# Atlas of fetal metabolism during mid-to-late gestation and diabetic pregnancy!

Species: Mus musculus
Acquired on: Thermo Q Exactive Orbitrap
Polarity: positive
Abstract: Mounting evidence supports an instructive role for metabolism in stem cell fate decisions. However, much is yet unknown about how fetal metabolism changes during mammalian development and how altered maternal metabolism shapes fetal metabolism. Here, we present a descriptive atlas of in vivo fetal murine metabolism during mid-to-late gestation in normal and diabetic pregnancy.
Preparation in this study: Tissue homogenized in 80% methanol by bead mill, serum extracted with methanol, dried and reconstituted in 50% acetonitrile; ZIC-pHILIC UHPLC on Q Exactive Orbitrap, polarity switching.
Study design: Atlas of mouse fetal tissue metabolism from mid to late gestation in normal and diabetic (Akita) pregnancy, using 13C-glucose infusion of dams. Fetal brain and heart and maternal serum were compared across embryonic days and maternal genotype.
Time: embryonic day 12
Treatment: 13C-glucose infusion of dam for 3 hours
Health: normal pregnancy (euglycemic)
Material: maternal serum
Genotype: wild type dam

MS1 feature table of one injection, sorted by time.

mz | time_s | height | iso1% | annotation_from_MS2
511.1063 | 468 | 6.1e5 | 38 |
517.1264 | 468 | 5.3e5 | - |
106.0499 | 471 | 1.2e6 | - |
288.0739 | 471 | 1.0e6 | 33 |
826.0982 | 471 | 4.4e5 | 50 |
308.0900 | 471 | 4.3e5 | 16 |
331.0434 | 474 | 1.5e8 | 11 |
661.0798 | 474 | 1.6e7 | 24 |
372.0699 | 474 | 1.4e7 | 13 |
496.0617 | 474 | 6.3e6 | 34 |
349.0540 | 474 | 3.5e6 | 9 |
335.0362 | 474 | 3.1e6 | 12 |
599.6124 | 474 | 2.4e6 | 86 |
898.9152 | 474 | 1.0e6 | 94 |
73.4528 | 474 | 8.4e5 | - |
661.5812 | 474 | 6.9e5 | - |
665.0723 | 474 | 6.3e5 | - |
353.0250 | 474 | 5.1e5 | - |
623.1328 | 474 | 4.6e5 | 50 |
293.0966 | 477 | 2.3e8 | 11 | EDTA, C10H16N2O8 [M+H]+
186.5388 | 477 | 1.8e6 | 17 |
488.0729 | 477 | 1.8e6 | 53 |
160.0599 | 477 | 1.8e6 | 6 | C6H10NO4+
436.0858 | 477 | 8.6e5 | 19 |
330.8835 | 477 | 8.2e5 | - |
390.0802 | 477 | 7.8e5 | - |
653.0913 | 477 | 7.5e5 | 76 |
331.1142 | 477 | 7.4e5 | - |
975.1387 | 477 | 5.9e5 | 58 |
331.1983 | 477 | 5.8e5 | - |
132.0652 | 477 | 5.5e5 | - |
498.0572 | 477 | 4.6e5 | - |
73.2735 | 477 | 4.3e5 | - |
175.0309 | 477 | 4.2e5 | - |
645.1024 | 480 | 7.8e6 | 35 |
148.0599 | 480 | 2.1e6 | - | glutamic acid, C5H9NO4 [M+H]+
292.9633 | 480 | 1.8e6 | 9 |
293.0417 | 480 | 1.6e6 | 11 |
293.1139 | 480 | 1.3e6 | 12 |
293.2343 | 480 | 9.2e5 | 13 |
293.1104 | 480 | 8.1e5 | 18 |
314.9178 | 480 | 5.2e5 | - |
406.0752 | 480 | 5.0e5 | - |
149.0634 | 480 | 4.5e5 | - |
293.0583 | 480 | 4.4e5 | - |
331.2089 | 480 | 4.3e5 | 60 |
76.0397 | 480 | 4.2e5 | - |
71.6776 | 480 | 4.1e5 | - |
315.0661 | 483 | 7.8e7 | 23 |
629.1250 | 483 | 3.0e6 | 47 |
184.0728 | 483 | 2.4e6 | 5 | C5H15NO4P+
293.1476 | 483 | 1.2e6 | 10 |
499.0572 | 483 | 9.4e5 | 13 |
176.1025 | 492 | 1.6e7 | - | Citrulline, C6H13N3O3 [M+H]+
177.1058 | 492 | 4.2e6 | - |
118.0610 | 492 | 2.7e6 | 7 | C3H8N3O2+
159.0760 | 492 | 2.4e6 | - |
178.1092 | 492 | 1.2e6 | - |
162.0756 | 492 | 8.8e5 | - |
118.0862 | 492 | 7.6e5 | - |
160.0793 | 492 | 5.7e5 | - |
346.0082 | 492 | 4.3e5 | - |
179.1125 | 492 | 4.3e5 | 21 |
317.0548 | 496 | 7.9e5 | 12 |
212.0944 | 498 | 1.3e7 | 7 | C7H18NO4S+
355.0099 | 498 | 1.4e6 | 13 |
359.0054 | 498 | 5.0e5 | - |
354.0104 | 498 | 4.8e5 | - |
276.1181 | 505 | 1.5e6 | 31 | C10H18N3O6+
173.0205 | 505 | 7.0e5 | - |
235.0916 | 508 | 2.8e7 | 9 |
349.0162 | 508 | 1.5e6 | - |
350.0138 | 508 | 1.5e6 | - |
192.0320 | 508 | 9.0e5 | 18 |
351.0107 | 508 | 5.6e5 | 12 |
428.0350 | 511 | 9.3e5 | 12 |
212.0428 | 514 | 1.4e6 | 4 |
241.0303 | 514 | 7.0e5 | 5 | Cystine, C6H12N2O4S2 [M+H]+
315.0779 | 518 | 7.9e6 | 11 |
372.1888 | 521 | 9.0e5 | - |
349.0530 | 531 | 8.5e5 | 11 |
142.0260 | 531 | 7.2e5 | - |
307.1122 | 538 | 1.1e6 | 12 | C11H19N2O8+
416.8588 | 541 | 4.8e5 | - |
192.0496 | 547 | 5.0e6 | 6 |
146.0443 | 547 | 5.6e5 | - | C5H8NO4+
214.0314 | 550 | 6.9e5 | - |
508.0009 | 553 | 1.0e6 | 11 |
337.1703 | 563 | 7.8e5 | - |
343.1903 | 563 | 7.2e5 | 9 |
413.0425 | 563 | 4.3e5 | 22 |
331.0438 | 575 | 2.0e6 | 16 |
293.1132 | 579 | 1.2e7 | 12 |
104.1070 | 579 | 8.8e6 | 6 | C5H14NO [M]+
293.1226 | 579 | 2.9e6 | - |
293.1280 | 579 | 1.6e6 | - |
132.0608 | 579 | 6.5e5 | - |
175.1435 | 579 | 5.2e5 | - |
293.0967 | 582 | 1.3e9 | 11 |
160.0597 | 582 | 7.2e6 | 8 | C6H10NO4+
